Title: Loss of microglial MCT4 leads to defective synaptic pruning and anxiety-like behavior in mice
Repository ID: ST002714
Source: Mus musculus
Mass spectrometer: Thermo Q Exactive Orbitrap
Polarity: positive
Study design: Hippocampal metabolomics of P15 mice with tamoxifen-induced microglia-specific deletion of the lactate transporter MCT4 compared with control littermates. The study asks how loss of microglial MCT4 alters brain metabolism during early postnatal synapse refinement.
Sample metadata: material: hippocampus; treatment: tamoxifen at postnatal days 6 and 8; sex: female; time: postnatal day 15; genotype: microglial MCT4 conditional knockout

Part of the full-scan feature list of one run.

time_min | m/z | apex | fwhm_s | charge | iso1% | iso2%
0.63 | 299.976 | 1.8e5 | 1 | - | - | -
0.63 | 374.973 | 1.8e5 | 1 | - | - | -
0.63 | 750.786 | 1.7e5 | 1 | - | - | -
0.63 | 624.767 | 1.7e5 | 1 | - | - | -
0.63 | 338.841 | 1.5e5 | 1 | - | - | -
0.63 | 284.137 | 1.4e5 | 2 | - | - | -
0.63 | 65.061 | 1.2e5 | 2 | - | - | -
0.63 | 294.939 | 1.2e5 | 1 | - | - | -
0.63 | 166.951 | 8.6e4 | 1 | - | - | -
0.63 | 213.075 | 4.2e5 | 2 | - | - | -
0.63 | 201.089 | 2.9e5 | 2 | - | - | -
0.63 | 108.949 | 2.7e5 | 1 | - | - | -
0.63 | 212.852 | 9.3e4 | 1 | - | - | -
0.64 | 265.112 | 3.6e5 | 1 | - | - | -
0.65 | 254.019 | 2.9e5 | 1 | - | - | -
0.65 | 238.045 | 2.4e5 | 1 | - | - | -
0.65 | 120.966 | 2.0e5 | 1 | - | - | -
0.65 | 223.075 | 4.5e5 | 3 | - | - | -
0.65 | 399.145 | 4.3e5 | 2 | - | - | -
0.65 | 457.971 | 3.7e5 | 2 | - | - | -
0.65 | 295.000 | 3.3e5 | 2 | - | - | -
0.65 | 110.521 | 2.7e5 | 3 | - | - | -
0.65 | 360.005 | 2.4e5 | 2 | - | - | -
0.65 | 224.027 | 2.2e5 | 1 | - | - | -
0.65 | 582.986 | 1.5e5 | 1 | - | - | -
0.66 | 108.011 | 4.9e5 | 3 | - | - | -
0.66 | 539.052 | 4.6e5 | 2 | - | - | -
0.66 | 68.050 | 4.5e5 | 1 | - | - | -
0.66 | 430.012 | 4.0e5 | 2 | - | - | -
0.66 | 561.004 | 4.0e5 | 2 | - | - | -
0.66 | 216.063 | 3.9e5 | 2 | - | - | -
0.66 | 400.028 | 3.9e5 | 1 | - | - | -
0.66 | 261.994 | 3.8e5 | 3 | - | - | -
0.66 | 127.022 | 3.8e5 | 1 | - | - | -
0.66 | 347.044 | 3.7e5 | 2 | - | - | -
0.66 | 131.047 | 3.7e5 | 1 | - | - | -
0.66 | 419.088 | 3.5e5 | 2 | - | - | -
0.66 | 304.997 | 3.3e5 | 2 | - | - | -
0.66 | 416.004 | 3.1e5 | 1 | - | - | -
0.66 | 795.060 | 3.0e5 | 1 | - | - | -
0.66 | 173.495 | 2.9e5 | 3 | - | - | -
0.66 | 555.026 | 2.7e5 | 2 | - | - | -
0.66 | 288.095 | 2.5e5 | 1 | - | - | -
0.66 | 545.029 | 2.5e5 | 1 | - | - | -
0.66 | 223.972 | 2.5e5 | 1 | - | - | -
0.66 | 560.076 | 2.4e5 | 1 | - | - | -
0.66 | 112.007 | 2.1e5 | 3 | - | - | -
0.66 | 445.975 | 2.1e5 | 3 | - | - | -
0.66 | 112.896 | 1.3e5 | 3 | - | - | -
0.66 | 392.056 | 5.6e5 | 2 | - | - | -
0.66 | 501.066 | 5.4e5 | 1 | - | - | -
0.66 | 123.515 | 5.3e5 | 2 | - | - | -
0.66 | 775.074 | 4.8e5 | 1 | - | - | -
0.66 | 294.129 | 4.5e5 | 2 | - | - | -
0.66 | 345.982 | 4.4e5 | 2 | - | - | -
0.66 | 289.079 | 4.3e5 | 2 | - | - | -
0.66 | 795.115 | 4.0e5 | 2 | - | - | -
0.66 | 545.086 | 3.9e5 | 2 | - | - | -
0.66 | 279.048 | 3.9e5 | 3 | - | - | -
0.66 | 789.082 | 3.6e5 | 2 | - | - | -
0.66 | 295.057 | 3.5e5 | 3 | - | - | -
0.66 | 283.045 | 3.4e5 | 2 | - | - | -
0.66 | 642.085 | 3.2e5 | 1 | - | - | -
0.66 | 554.985 | 3.2e5 | 2 | - | - | -
0.66 | 309.088 | 3.1e5 | 2 | - | - | -
0.66 | 143.049 | 2.7e5 | 3 | - | - | -
0.66 | 330.010 | 2.6e5 | 2 | - | - | -
0.66 | 434.102 | 2.0e5 | 1 | - | - | -
0.66 | 73.065 | 1.6e5 | 4 | - | - | -
0.66 | 320.960 | 1.4e5 | 3 | - | - | -
0.66 | 237.971 | 1.4e5 | 3 | - | - | -
0.67 | 539.109 | 4.3e5 | 2 | - | - | -
0.67 | 165.509 | 3.9e5 | 3 | - | - | -
0.67 | 342.912 | 1.3e5 | 3 | - | - | -
0.67 | 276.119 | 5.1e5 | 2 | - | - | -
0.67 | 452.009 | 3.7e5 | 2 | - | - | -
0.67 | 315.143 | 3.5e5 | 1 | - | - | -
0.67 | 207.998 | 3.5e5 | 3 | - | - | -
0.67 | 144.028 | 3.5e5 | 2 | - | - | -
0.67 | 246.022 | 3.3e5 | 3 | - | - | -
0.67 | 449.074 | 3.1e5 | 2 | - | - | -
0.67 | 326.011 | 2.3e5 | 3 | - | - | -
0.67 | 256.945 | 1.6e5 | 2 | - | - | -
0.68 | 326.994 | 5.2e5 | 2 | - | - | -
0.68 | 122.027 | 5.2e5 | 1 | - | - | -
0.68 | 214.051 | 3.0e5 | 3 | - | - | -
0.68 | 457.166 | 2.7e5 | 1 | - | - | -
0.68 | 151.039 | 2.7e5 | 3 | - | - | -
0.68 | 127.019 | 2.5e5 | 3 | - | - | -
0.68 | 99.044 | 1.9e5 | 7 | - | - | -
0.68 | 447.068 | 1.5e5 | 3 | - | - | -
0.68 | 332.095 | 5.2e5 | 2 | - | - | -
0.68 | 158.962 | 5.0e5 | 3 | - | - | -
0.68 | 135.049 | 4.6e5 | 4 | - | - | -
0.68 | 144.066 | 4.4e5 | 1 | - | - | -
0.68 | 283.019 | 4.4e5 | 2 | - | - | -
0.68 | 204.996 | 4.2e5 | 3 | - | - | -
0.68 | 253.008 | 2.5e5 | 7 | - | - | -
0.68 | 427.095 | 2.3e5 | 3 | - | - | -
0.68 | 298.993 | 2.2e5 | 3 | - | - | -
0.68 | 408.090 | 1.9e5 | 2 | - | - | -
0.68 | 90.057 | 1.5e5 | 2 | - | - | -
0.69 | 274.092 | 4.7e5 | 2 | - | - | -
0.69 | 664.118 | 4.4e5 | 2 | - | - | -
0.69 | 237.956 | 3.6e5 | 2 | - | - | -
0.69 | 292.103 | 3.4e5 | 2 | - | - | -
0.69 | 121.012 | 2.2e5 | 3 | - | - | -
0.69 | 173.092 | 1.8e5 | 2 | - | - | -
0.69 | 134.117 | 3.9e5 | 1 | - | - | -
0.70 | 242.087 | 3.7e5 | 3 | - | - | -
0.70 | 387.010 | 3.4e5 | 2 | - | - | -
0.70 | 231.098 | 2.9e5 | 1 | - | - | -
0.70 | 433.106 | 5.5e5 | 1 | - | - | -
0.70 | 217.130 | 5.4e5 | 1 | - | - | -
0.70 | 233.059 | 5.3e5 | 1 | - | - | -
0.70 | 157.010 | 4.8e5 | 4 | - | - | -
0.70 | 231.170 | 4.6e5 | 1 | - | - | -
0.70 | 224.128 | 4.1e5 | 2 | - | - | -
0.70 | 95.013 | 4.1e5 | 1 | - | - | -
0.70 | 245.161 | 4.0e5 | 1 | - | - | -
0.70 | 245.077 | 4.0e5 | 1 | - | - | -
0.70 | 76.021 | 3.9e5 | 1 | - | - | -
0.70 | 282.120 | 3.9e5 | 1 | - | - | -
0.70 | 85.028 | 3.9e5 | 2 | - | - | -
0.70 | 233.113 | 3.8e5 | 2 | - | - | -
0.70 | 449.110 | 3.8e5 | 1 | - | - | -
0.70 | 163.054 | 3.6e5 | 1 | - | - | -
0.70 | 189.040 | 3.1e5 | 3 | - | - | -
0.70 | 474.069 | 3.0e5 | 2 | - | - | -
0.70 | 196.013 | 3.0e5 | 1 | - | - | -
0.70 | 119.036 | 2.8e5 | 2 | - | - | -
0.70 | 265.085 | 2.8e5 | 1 | - | - | -
0.70 | 124.052 | 2.6e5 | 2 | - | - | -
0.70 | 148.097 | 2.5e5 | 1 | - | - | -
0.70 | 162.022 | 2.4e5 | 2 | - | - | -
0.70 | 189.087 | 2.3e5 | 3 | - | - | -
0.70 | 77.021 | 2.2e5 | 1 | - | - | -
0.70 | 490.073 | 2.1e5 | 3 | - | - | -
0.70 | 187.108 | 2.1e5 | 1 | - | - | -
0.70 | 144.102 | 2.0e5 | 2 | - | - | -
0.70 | 174.088 | 2.0e5 | 2 | - | - | -
0.70 | 369.962 | 1.6e5 | 4 | - | - | -
0.70 | 224.077 | 1.6e5 | 3 | - | - | -
0.70 | 122.097 | 1.5e5 | 2 | - | - | -
0.70 | 141.091 | 1.5e5 | 66 | - | - | -
0.70 | 124.039 | 1.0e5 | 6 | - | - | -
0.70 | 94.065 | 8.2e4 | 17 | - | - | -
0.71 | 104.053 | 4.9e5 | 1 | - | - | -
0.71 | 199.022 | 4.5e5 | 2 | - | - | -
0.71 | 153.041 | 4.4e5 | 2 | - | - | -
0.71 | 262.165 | 4.2e5 | 2 | - | - | -
0.71 | 137.516 | 4.1e5 | 2 | - | - | -
0.71 | 175.002 | 4.0e5 | 2 | - | - | -
0.71 | 406.007 | 3.8e5 | 1 | - | - | -
0.71 | 261.539 | 3.8e5 | 2 | - | - | -
0.71 | 362.010 | 3.8e5 | 3 | - | - | -
0.71 | 195.521 | 3.6e5 | 2 | - | - | -
0.71 | 166.015 | 3.2e5 | 2 | - | - | -
0.71 | 256.103 | 3.0e5 | 2 | - | - | -
0.71 | 390.034 | 2.9e5 | 2 | - | - | -
0.71 | 194.036 | 2.7e5 | 4 | - | - | -
0.71 | 459.987 | 2.6e5 | 2 | - | - | -
0.71 | 277.032 | 2.3e5 | 3 | - | - | -
0.71 | 487.025 | 2.3e5 | 2 | - | - | -
0.71 | 261.144 | 2.2e5 | 1 | - | - | -
0.71 | 354.989 | 2.2e5 | 3 | - | - | -
0.71 | 221.004 | 1.7e5 | 5 | - | - | -
0.71 | 410.107 | 1.4e5 | 1 | - | - | -
0.71 | 211.069 | 1.2e5 | 2 | - | - | -
0.71 | 84.081 | 1.2e5 | 2 | - | - | -
0.71 | 302.018 | 1.1e5 | 3 | - | - | -
0.71 | 177.523 | 3.7e5 | 4 | - | - | -
0.71 | 260.992 | 3.1e5 | 4 | - | - | -
0.71 | 225.016 | 2.0e5 | 11 | - | - | -
0.71 | 243.074 | 1.3e5 | 8 | - | - | -
0.71 | 169.086 | 1.0e5 | 65 | - | - | -
0.71 | 236.977 | 1.0e5 | 2 | - | - | -
0.71 | 278.064 | 8.7e4 | 3 | - | - | -
0.71 | 85.065 | 8.4e4 | 63 | - | - | -
0.72 | 140.011 | 4.0e5 | 8 | - | - | -
0.72 | 235.993 | 3.9e5 | 3 | - | - | -
0.72 | 131.930 | 3.5e5 | 5 | - | - | -
0.72 | 284.134 | 2.1e5 | 3 | - | - | -
0.72 | 318.945 | 1.6e5 | 4 | - | - | -
0.72 | 84.058 | 1.1e5 | 9 | - | - | -
0.72 | 143.030 | 1.1e5 | 3 | - | - | -
0.72 | 283.263 | 1.0e5 | 70 | - | - | -
0.72 | 212.053 | 8.1e4 | 3 | - | - | -
0.72 | 139.503 | 7.8e4 | 2 | - | - | -
0.72 | 213.983 | 4.3e5 | 3 | - | - | -
0.72 | 306.978 | 2.3e5 | 3 | - | - | -
0.72 | 170.961 | 1.9e5 | 3 | - | - | -
0.72 | 229.907 | 1.7e5 | 3 | - | - | -
0.72 | 163.956 | 1.6e5 | 3 | - | - | -
0.72 | 370.994 | 1.2e5 | 3 | - | - | -
0.72 | 156.984 | 1.2e5 | 2 | - | - | -
0.72 | 113.000 | 1.1e5 | 5 | - | - | -
0.72 | 270.933 | 9.4e4 | 2 | - | - | -
0.73 | 265.951 | 3.5e5 | 3 | - | - | -
0.73 | 177.534 | 1.2e5 | 5 | - | - | -
